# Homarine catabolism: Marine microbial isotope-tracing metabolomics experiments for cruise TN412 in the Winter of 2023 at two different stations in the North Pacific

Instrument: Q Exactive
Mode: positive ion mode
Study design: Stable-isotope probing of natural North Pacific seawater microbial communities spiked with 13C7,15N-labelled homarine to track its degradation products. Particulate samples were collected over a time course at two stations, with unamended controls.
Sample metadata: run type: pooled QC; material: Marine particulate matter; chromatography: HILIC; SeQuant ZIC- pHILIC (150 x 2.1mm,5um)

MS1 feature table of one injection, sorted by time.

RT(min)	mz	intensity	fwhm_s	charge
3.59	106.087	2.2e5	18	-
3.59	312.202	5.0e4	16	-
3.59	474.201	4.0e4	74	-
3.59	151.116	3.2e4	9	-
3.59	310.061	2.7e4	21	-
3.59	212.149	2.4e4	4	-
3.61	199.181	3.5e4	55	-
3.63	112.051	3.2e4	13	-
3.64	116.071	1.7e5	22	-
3.64	153.091	2.6e4	21	-
3.64	292.139	2.5e4	9	-
3.64	231.123	2.5e4	5	-
3.66	213.094	3.8e4	55	-
3.66	158.081	2.9e4	10	-
3.66	135.085	2.7e4	12	-
3.66	144.139	2.4e4	13	-
3.67	203.139	3.8e4	41	-
3.67	112.175	3.7e4	12	-
3.69	249.133	1.2e5	16	-
3.69	96.081	9.3e4	23	-
3.69	350.918	4.1e4	45	-
3.69	92.058	2.8e4	36	-
3.69	245.150	2.4e4	9	-
3.70	109.102	3.7e4	85	-
3.70	107.086	3.0e4	4	-
3.72	112.421	5.6e4	34	-
3.72	163.076	2.9e4	8	-
3.73	99.045	6.3e4	17	-
3.73	157.097	3.8e4	49	-
3.73	208.170	3.0e4	17	-
3.75	108.081	2.8e4	14	-
3.75	64.017	2.6e4	33	-
3.76	112.025	3.2e4	66	-
3.78	111.056	7.5e4	22	-
3.78	157.170	2.8e4	6	-
3.78	165.139	2.8e4	19	-
3.78	104.037	2.5e4	7	-
3.79	219.048	2.6e4	6	-
3.82	160.097	7.4e4	22	-
3.82	112.200	3.7e4	127	-
3.82	253.113	3.5e4	25	-
3.82	138.055	3.1e4	10	-
3.82	111.067	3.0e4	13	-
3.84	117.066	3.9e4	29	-
3.84	339.088	3.8e4	55	-
3.84	178.073	3.7e4	23	-
3.84	97.040	3.6e4	26	-
3.84	143.082	3.3e4	19	-
3.84	312.026	2.7e4	19	-
3.86	116.017	3.8e4	38	-
3.86	230.140	3.3e4	11	-
3.86	125.038	2.9e4	10	-
3.86	310.061	2.6e4	6	-
3.86	280.176	2.4e4	5	-
3.87	112.062	5.2e4	17	-
3.87	123.834	2.4e4	8	-
3.89	136.062	8.7e4	29	-
3.89	167.107	3.0e4	6	-
3.90	161.129	1.5e5	17	-
3.90	141.051	3.4e4	12	-
3.90	112.082	2.4e4	6	-
3.92	113.110	2.4e5	28	1
3.92	207.124	1.4e5	417	-
3.92	151.097	4.5e4	36	-
3.92	266.007	4.3e4	62	-
3.92	228.123	4.1e4	77	-
3.92	112.050	3.8e4	9	-
3.92	122.097	3.0e4	26	-
3.92	97.077	3.0e4	6	-
3.92	102.128	3.0e4	7	-
3.92	97.065	2.5e4	6	-
3.93	107.086	3.0e4	14	-
3.93	110.072	2.8e4	25	-
3.93	69.045	2.6e4	21	-
3.95	172.097	4.9e4	40	-
3.95	216.096	3.7e4	88	-
3.96	132.102	9.5e4	12	-
3.96	162.900	2.7e4	25	-
3.98	158.081	3.0e4	37	-
3.99	145.097	4.6e4	18	-
3.99	128.071	3.6e4	25	-
3.99	153.091	2.9e4	25	-
3.99	97.992	2.9e4	35	-
3.99	154.087	2.5e4	21	-
3.99	233.915	2.5e4	12	-
4.01	112.421	6.2e4	17	-
4.01	158.154	3.7e4	100	-
4.01	215.088	3.2e4	7	-
4.01	157.097	2.8e4	17	-
4.01	150.027	2.7e4	28	-
4.01	139.988	2.4e4	8	-
4.01	73.077	2.4e4	20	-
4.02	189.124	5.6e4	23	-
4.02	273.095	4.5e4	72	-
4.05	112.421	5.4e4	4	-
4.05	257.267	4.0e4	17	-
4.05	152.047	3.9e4	106	-
4.07	111.045	3.2e4	10	-
4.07	316.285	2.5e4	10	-
4.09	67.055	8.4e4	203	-
4.09	112.087	7.3e4	14	-
4.10	155.034	4.6e4	21	-
4.10	123.056	3.9e4	11	-
4.10	239.149	3.7e4	101	-
4.10	149.117	2.6e4	25	-
4.12	100.040	3.1e4	10	-
4.12	223.118	3.0e4	7	-
4.12	104.037	2.7e4	12	-
4.13	216.171	5.5e4	7	-
4.13	246.243	3.6e4	17	-
4.13	350.918	3.3e4	14	-
4.13	112.002	2.7e4	17	-
4.13	154.108	2.6e4	17	-
4.13	266.866	2.5e4	6	-
4.15	137.081	6.1e4	17	-
4.15	105.045	5.1e4	66	-
4.15	171.138	3.8e4	42	-
4.15	89.060	3.5e4	135	-
4.16	112.421	5.6e4	7	-
4.18	161.129	1.9e5	7	-
4.18	75.056	1.0e5	150	-
4.18	108.081	3.3e4	35	-
4.18	84.081	3.0e4	18	-
4.18	207.018	2.9e4	9	-
4.18	102.128	2.9e4	21	-
4.18	149.014	2.6e4	7	-
4.18	127.087	2.5e4	6	-
4.19	429.279	3.0e4	9	-
4.19	82.014	2.6e4	6	-
4.22	122.097	3.6e4	18	-
4.22	262.144	3.0e4	11	-
4.22	72.045	2.4e4	11	-
4.24	202.217	4.4e4	18	-
4.24	95.019	2.7e4	21	-
4.24	102.055	2.7e4	6	-
4.25	206.068	4.0e4	27	-
4.25	163.076	3.1e4	28	-
4.25	132.102	3.0e4	12	-
4.25	141.114	2.5e4	6	-
4.25	109.076	2.4e4	10	-
4.27	62.061	1.1e5	75	-
4.27	118.123	8.1e4	29	-
4.28	112.087	7.8e4	11	-
4.28	266.007	4.5e4	33	-
4.30	144.139	8.9e4	13	-
4.30	112.051	5.8e4	6	-
4.30	112.175	3.9e4	14	-
4.30	104.037	2.8e4	11	-
4.32	81.045	1.2e5	76	-
4.32	268.140	3.6e4	29	-
4.32	120.066	3.1e4	15	-
4.32	73.077	2.6e4	43	-
4.32	65.027	2.5e4	9	-
4.33	62.983	6.5e4	86	-
4.33	103.956	2.7e4	28	-
4.35	112.421	5.6e4	15	-
4.36	93.045	1.1e5	34	-
4.36	91.030	9.5e4	168	-
4.38	112.051	6.0e4	9	-
4.38	436.343	3.7e4	26	-
4.39	112.062	1.6e5	8	-
4.39	96.045	7.4e4	15	-
4.39	97.040	7.1e4	6	-
4.39	131.118	4.7e4	102	-
4.39	111.067	4.4e4	57	-
4.39	123.056	4.2e4	46	-
4.39	149.014	3.5e4	5	-
4.39	166.975	3.2e4	52	-
4.39	84.056	2.7e4	14	-
4.41	96.056	3.2e4	16	-
4.41	162.900	2.9e4	9	-
4.41	335.979	2.7e4	8	-
4.41	112.076	2.5e4	6	-
4.42	139.988	3.3e4	12	-
4.42	226.054	3.1e4	38	-
4.42	85.077	2.8e4	23	-
4.44	125.096	3.5e4	31	-
4.44	110.072	3.4e4	28	-
4.44	99.045	3.0e4	22	-
4.44	233.915	2.4e4	11	-
4.45	473.198	1.9e5	133	1
4.45	90.092	1.2e5	39	-
4.45	212.074	8.6e4	9	-
4.45	140.054	5.1e4	26	-
4.45	97.077	3.5e4	42	-
4.45	215.088	3.2e4	26	-
4.45	420.146	3.0e4	6	-
4.45	244.264	2.7e4	6	-
4.45	113.071	2.6e4	14	-
4.45	151.087	2.6e4	13	-
4.45	139.018	2.4e4	5	-
4.47	230.140	3.6e4	33	-
4.47	278.203	2.5e4	9	-
4.48	141.114	2.4e4	11	-
4.50	61.040	1.9e5	91	-
4.50	87.056	2.7e4	24	-
4.51	188.128	9.3e4	34	-
4.51	142.123	6.8e4	38	-
4.51	151.097	4.3e4	14	-
4.51	357.098	3.0e4	7	-
